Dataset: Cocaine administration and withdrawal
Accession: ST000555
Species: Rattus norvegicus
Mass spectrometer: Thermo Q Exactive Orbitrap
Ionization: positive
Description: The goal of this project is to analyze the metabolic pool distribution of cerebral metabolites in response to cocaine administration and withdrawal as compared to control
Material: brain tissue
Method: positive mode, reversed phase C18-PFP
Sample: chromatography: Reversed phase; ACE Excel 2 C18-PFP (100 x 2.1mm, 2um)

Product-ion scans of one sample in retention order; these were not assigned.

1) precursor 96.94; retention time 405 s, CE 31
#Peak m/z	Relative intensity
55.17	4
69.17	11
79.11	100

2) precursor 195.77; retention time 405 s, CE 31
#Peak m/z	Relative intensity
163.97	100
177.04	3

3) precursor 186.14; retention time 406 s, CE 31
#Peak m/z	Relative intensity
77.03	7
95.10	8
100.16	3
104.13	9
110.06	40
111.10	6
120.11	12
123.12	23
125.15	5
126.11	6
138.08	5
139.14	14
140.16	9
141.20	4
142.24	5
142.99	18
149.11	6
150.18	3
151.17	13
153.00	7
154.02	4
157.09	14
158.14	6
167.06	75
168.24	42
169.05	100
170.03	99

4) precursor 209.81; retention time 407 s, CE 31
#Peak m/z	Relative intensity
139.09	6
163.04	9
164.03	7
167.17	5
177.91	100
192.12	3

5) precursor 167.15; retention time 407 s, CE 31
#Peak m/z	Relative intensity
95.14	3
97.10	4
105.17	7
107.09	11
109.14	8
111.18	7
120.10	72
121.14	77
122.13	6
123.06	17
124.03	8
125.10	8
132.09	4
134.18	5
134.96	93
136.10	7
137.06	5
138.16	24
139.10	38
140.15	7
148.39	19
149.07	100
150.06	19

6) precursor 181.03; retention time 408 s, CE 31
#Peak m/z	Relative intensity
133.09	59
134.15	100
135.10	27
148.98	94
152.07	14
153.10	5
162.09	12
163.08	20

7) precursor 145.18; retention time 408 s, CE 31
#Peak m/z	Relative intensity
85.14	13
98.25	3
99.10	26
101.98	3
127.07	100

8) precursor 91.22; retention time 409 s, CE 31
#Peak m/z	Relative intensity
62.18	3
73.03	100

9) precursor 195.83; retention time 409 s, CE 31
#Peak m/z	Relative intensity
163.93	100
177.04	4
178.04	5

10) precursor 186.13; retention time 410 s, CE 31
#Peak m/z	Relative intensity
77.09	6
95.11	8
104.13	11
110.11	40
111.18	4
120.02	13
123.14	22
126.15	5
138.12	4
139.09	12
140.14	6
141.11	4
142.33	4
143.02	19
149.07	7
151.04	15
153.08	4
154.14	3
157.15	14
158.11	5
167.07	62
168.24	44
169.00	100
169.99	100

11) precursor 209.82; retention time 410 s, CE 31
#Peak m/z	Relative intensity
139.11	6
163.05	11
164.09	6
167.07	5
177.91	100
192.02	4

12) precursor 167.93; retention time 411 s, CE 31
#Peak m/z	Relative intensity
97.10	4
105.16	4
107.13	7
109.17	4
111.15	5
121.08	34
122.11	9
123.11	11
124.08	4
125.13	11
126.15	4
132.03	4
135.03	19
136.12	5
139.18	23
140.13	18
149.13	56
150.04	100
151.09	16

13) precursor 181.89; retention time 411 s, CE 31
#Peak m/z	Relative intensity
133.14	52
134.17	100
135.11	41
136.13	7
148.98	26
150.04	3
153.09	4
154.05	7
162.04	4
163.08	12
164.02	15

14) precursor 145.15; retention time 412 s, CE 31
#Peak m/z	Relative intensity
85.17	13
98.29	3
99.11	27
127.03	100

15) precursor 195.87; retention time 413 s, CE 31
#Peak m/z	Relative intensity
148.99	3
163.95	100
177.03	7
178.02	12

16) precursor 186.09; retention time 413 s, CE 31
#Peak m/z	Relative intensity
77.06	7
95.02	10
97.17	3
104.08	12
110.10	40
111.19	5
120.11	13
123.13	21
124.99	5
126.14	5
138.14	5
139.13	13
140.11	6
141.06	4
142.29	4
143.01	16
149.16	5
150.48	4
151.20	12
153.06	5
157.10	14
158.14	6
167.07	64
168.24	39
169.05	93
170.07	100

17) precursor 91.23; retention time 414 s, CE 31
#Peak m/z	Relative intensity
62.96	4
73.09	100
74.23	3

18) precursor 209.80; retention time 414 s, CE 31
#Peak m/z	Relative intensity
139.05	8
163.04	14
163.97	10
167.07	7
177.89	100
182.01	4
191.23	5
192.09	7

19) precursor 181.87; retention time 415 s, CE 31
#Peak m/z	Relative intensity
133.14	49
134.15	100
135.11	46
136.13	8
148.99	14
153.09	4
154.17	6
162.09	3
163.06	13
164.03	17
165.07	4

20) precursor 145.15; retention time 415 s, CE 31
#Peak m/z	Relative intensity
85.15	15
98.30	4
99.09	27
102.04	4
126.23	4
127.07	100

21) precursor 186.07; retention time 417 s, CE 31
#Peak m/z	Relative intensity
77.11	6
95.12	8
104.16	11
110.08	32
111.17	5
120.09	12
123.25	22
126.15	3
139.14	12
140.18	7
142.90	20
149.01	4
151.14	12
153.14	4
157.12	16
158.15	5
167.10	69
168.27	34
169.07	95
170.02	100

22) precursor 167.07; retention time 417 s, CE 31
#Peak m/z	Relative intensity
95.14	4
97.16	4
105.18	8
107.10	19
109.26	5
111.12	6
120.14	100
121.17	63
122.13	4
123.17	19
124.11	6
125.14	13
131.20	3
133.97	3
135.06	17
136.03	5
138.15	26
139.12	37
140.18	4
148.20	17
149.03	97
150.07	12

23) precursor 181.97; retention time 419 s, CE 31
#Peak m/z	Relative intensity
133.15	44
134.15	100
135.12	46
136.14	6
149.09	5
153.10	4
154.09	8
162.02	3
163.10	12
163.98	31
165.11	3

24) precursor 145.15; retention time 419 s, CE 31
#Peak m/z	Relative intensity
85.21	14
98.29	4
99.11	27
102.00	5
127.02	100

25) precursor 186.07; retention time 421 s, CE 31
#Peak m/z	Relative intensity
77.11	7
95.11	10
104.08	9
110.17	35
111.20	5
120.08	13
123.14	18
125.04	3
126.04	5
138.06	4
139.11	15
140.17	6
142.38	3
143.00	17
149.20	5
150.60	4
151.24	9
153.10	5
157.10	15
158.10	5
167.05	67
168.25	36
169.06	85
170.10	100

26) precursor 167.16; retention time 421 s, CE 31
#Peak m/z	Relative intensity
95.19	4
105.14	8
107.21	17
109.16	7
111.15	5
120.11	82
121.11	80
122.10	7
123.10	23
124.19	8
125.20	13
126.15	4
130.16	4
131.16	5
135.10	9
136.14	4
137.23	4
138.09	22
139.11	42
140.16	6
148.29	21
149.08	100
150.17	26

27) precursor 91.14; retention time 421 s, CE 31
#Peak m/z	Relative intensity
73.12	100

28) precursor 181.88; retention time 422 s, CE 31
#Peak m/z	Relative intensity
133.15	49
134.16	100
135.12	39
136.14	7
149.01	4
153.09	4
154.10	8
162.03	3
163.33	16
164.01	27
165.02	5

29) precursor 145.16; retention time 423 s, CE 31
#Peak m/z	Relative intensity
85.13	13
98.31	4
99.12	28
101.95	6
127.02	100

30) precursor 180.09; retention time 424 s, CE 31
#Peak m/z	Relative intensity
105.09	6
121.14	5
123.19	5
132.21	10
133.13	91
134.13	82
135.09	21
137.14	5
144.46	3
145.18	3
146.96	7
147.98	4
150.07	4
151.00	71
152.13	38
153.03	4
161.01	19
162.01	77
163.03	100

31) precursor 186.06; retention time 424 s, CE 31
#Peak m/z	Relative intensity
77.05	6
95.10	10
104.12	11
110.17	29
111.20	5
120.08	14
123.21	16
125.12	3
126.18	3
139.07	11
140.18	6
143.06	17
149.15	5
151.12	12
153.03	4
157.03	13
158.22	4
167.07	53
168.27	32
169.06	77
170.03	100

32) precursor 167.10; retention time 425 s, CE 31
#Peak m/z	Relative intensity
81.20	3
105.01	9
107.01	16
109.10	8
111.19	3
120.09	67
121.06	73
123.15	13
124.14	8
125.17	13
131.13	4
135.07	5
136.19	4
138.10	14
139.06	39
140.09	6
148.09	16
149.09	100
150.15	19

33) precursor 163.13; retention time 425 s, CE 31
#Peak m/z	Relative intensity
89.09	29
101.14	7
103.18	3
105.12	4
107.07	100
116.32	3
117.09	19
118.03	4
119.01	14
121.10	4
127.05	4
131.20	6
132.07	13
133.96	11
135.08	10
135.97	6
144.15	8
145.05	29
146.04	51
147.12	5

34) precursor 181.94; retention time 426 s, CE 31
#Peak m/z	Relative intensity
133.12	46
134.14	100
135.11	40
136.15	6
153.19	3
154.15	7
162.04	3
163.24	14
164.00	43
165.00	3

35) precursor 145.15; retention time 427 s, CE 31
#Peak m/z	Relative intensity
85.11	18
98.30	4
99.09	29
101.97	8
126.17	4
127.05	100

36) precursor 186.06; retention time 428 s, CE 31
#Peak m/z	Relative intensity
77.12	7
95.15	7
104.08	10
110.18	27
111.22	5
120.11	11
123.14	20
126.19	3
139.12	10
140.15	8
143.10	14
149.15	5
151.15	11
157.09	11
158.13	5
167.08	56
168.25	32
169.04	73
170.02	100

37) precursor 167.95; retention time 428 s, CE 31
#Peak m/z	Relative intensity
81.10	3
95.24	4
97.22	3
105.16	4
107.23	12
108.19	4
109.17	6
111.21	5
120.48	5
121.15	33
122.18	15
123.16	19
124.08	5
125.19	15
126.22	10
131.07	3
139.07	42
140.13	28
149.07	65
150.07	100
151.16	24

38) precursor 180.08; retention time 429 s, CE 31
#Peak m/z	Relative intensity
105.09	5
121.13	3
123.06	3
132.29	13
133.11	67
134.13	73
135.13	20
137.18	4
145.11	5
146.92	5
150.98	59
152.14	29
160.98	19
161.97	75
163.05	100

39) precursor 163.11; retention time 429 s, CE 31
#Peak m/z	Relative intensity
89.10	31
101.05	7
107.04	100
117.05	15
119.05	11
126.97	3
131.08	4
132.05	9
134.00	5
135.05	7
135.97	4
143.99	10
145.07	26
145.94	47
147.11	4

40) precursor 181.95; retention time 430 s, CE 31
#Peak m/z	Relative intensity
133.11	44
134.15	100
135.12	39
136.14	5
154.10	7
162.13	4
163.22	14
164.00	40
165.09	4
